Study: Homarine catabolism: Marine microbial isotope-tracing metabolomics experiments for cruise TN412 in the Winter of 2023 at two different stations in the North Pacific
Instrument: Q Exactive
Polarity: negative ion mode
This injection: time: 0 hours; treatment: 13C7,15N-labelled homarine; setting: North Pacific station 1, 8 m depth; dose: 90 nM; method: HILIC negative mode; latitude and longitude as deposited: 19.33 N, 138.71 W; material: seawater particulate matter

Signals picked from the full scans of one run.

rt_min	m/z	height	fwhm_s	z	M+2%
24.67	813.734	1.0e6	18	-	-
24.67	749.761	9.4e5	20	2	-
24.67	296.919	8.7e5	31	-	-
24.67	772.245	8.5e5	19	-	-
24.67	754.417	6.9e5	6	-	-
24.67	873.378	6.2e5	11	-	-
24.67	719.429	6.0e5	12	-	-
24.67	711.433	5.9e5	5	-	-
24.67	661.451	5.9e5	24	-	-
24.67	165.973	5.9e5	21	-	-
24.67	123.019	5.3e5	18	-	-
24.69	400.868	8.4e7	29	-	-
24.69	334.896	5.2e7	33	-	-
24.69	367.882	3.7e7	27	1	-
24.69	612.797	2.9e7	26	1	2
24.69	506.832	1.8e7	28	1	-
24.69	718.761	1.2e7	21	1	-
24.69	685.775	8.1e6	20	1	-
24.69	738.757	5.8e6	21	-	-
24.69	453.850	4.6e6	25	1	-
24.69	771.743	4.2e6	19	-	-
24.69	401.370	3.8e6	26	-	-
24.69	791.740	3.2e6	20	1	-
24.69	683.440	3.0e6	17	-	-
24.69	802.739	2.1e6	20	-	-
24.69	789.404	1.7e6	12	-	-
24.69	633.294	1.4e6	20	-	-
24.69	760.751	1.2e6	21	-	-
24.69	860.047	8.8e5	12	-	-
24.69	663.806	8.2e5	18	-	-
24.69	683.774	7.7e5	16	-	-
24.69	454.352	6.6e5	17	2	-
24.69	568.833	6.0e5	17	-	-
24.69	480.853	5.9e5	26	-	-
24.70	206.949	5.7e6	35	-	-
24.70	140.977	5.5e6	39	-	-
24.70	402.872	1.3e6	33	-	-
24.70	336.901	1.1e6	30	-	-
24.70	205.965	1.0e6	15	-	-
24.70	767.748	9.5e5	6	-	-
24.70	161.975	7.5e5	14	-	-
24.70	746.754	7.4e5	15	-	-
24.70	246.942	6.6e5	27	-	-
24.70	897.704	5.3e5	8	-	-
24.72	268.925	1.8e7	35	-	-
24.72	144.974	1.5e7	26	1	-
24.72	91.029	2.2e6	23	-	-
24.72	202.952	2.2e6	37	-	-
24.72	666.281	1.9e6	21	-	-
24.72	348.888	1.7e6	27	-	-
24.72	707.769	1.6e6	21	1	-
24.72	560.316	1.6e6	26	-	-
24.72	190.954	1.1e6	35	-	-
24.72	85.003	7.7e5	40	-	-
24.72	719.096	6.9e5	21	-	-
24.72	716.789	6.8e5	22	-	-
24.72	183.983	6.6e5	21	-	-
24.73	106.040	4.5e6	14	-	-
24.73	378.886	1.2e6	31	-	-
24.73	621.817	1.1e6	6	-	-
24.73	295.405	1.1e6	29	-	-
24.73	769.770	7.0e5	19	-	-
24.73	442.866	6.3e5	23	-	-
24.73	527.330	6.1e5	24	-	-
24.73	855.725	5.8e5	10	-	-
24.74	601.804	2.7e6	27	-	-
24.74	845.224	5.5e5	21	-	-
24.76	228.932	6.7e7	37	-	-
24.76	401.871	4.2e6	30	-	-
24.76	526.828	4.0e6	25	-	-
24.76	696.775	2.1e6	21	-	-
24.76	877.708	1.3e6	21	-	-
24.76	462.850	1.2e6	39	-	-
24.76	780.759	8.3e5	12	-	-
24.76	648.118	8.1e5	21	-	-
24.76	311.930	8.1e5	13	-	-
24.76	580.813	7.6e5	19	-	-
24.76	697.107	6.8e5	17	-	-
24.76	826.730	5.9e5	25	-	-
24.77	440.861	2.3e7	31	-	-
24.77	559.814	1.2e7	25	-	-
24.77	335.900	2.1e6	32	-	-
24.77	420.864	8.2e5	26	-	-
24.77	732.427	7.0e5	12	3	-
24.77	84.990	6.1e5	31	-	-
24.77	825.227	6.0e5	24	-	-
24.77	150.962	5.2e5	17	-	-
24.79	754.082	2.0e6	20	-	-
24.79	548.817	1.0e6	36	1	-
24.79	758.752	6.3e5	29	-	-
24.80	621.794	5.9e5	6	-	-
24.82	229.935	1.9e6	36	-	-
24.82	277.925	5.5e5	29	-	-
24.82	602.304	5.2e5	25	-	-
24.83	91.029	2.0e6	6	-	-
24.83	674.776	5.9e5	13	-	-
24.87	495.836	1.3e6	39	-	-
24.88	156.012	6.2e6	816	-	-
24.91	68.013	5.5e6	10	-	-
24.91	109.040	4.6e6	34	-	-
24.91	91.029	2.7e6	6	-	-
24.91	65.997	9.6e5	13	-	-
24.91	97.040	8.6e5	6	-	-
24.91	124.051	8.3e5	15	-	-
24.91	72.992	5.5e5	24	-	-
24.92	76.987	2.7e6	4	-	-
24.92	73.016	2.0e6	4	-	-
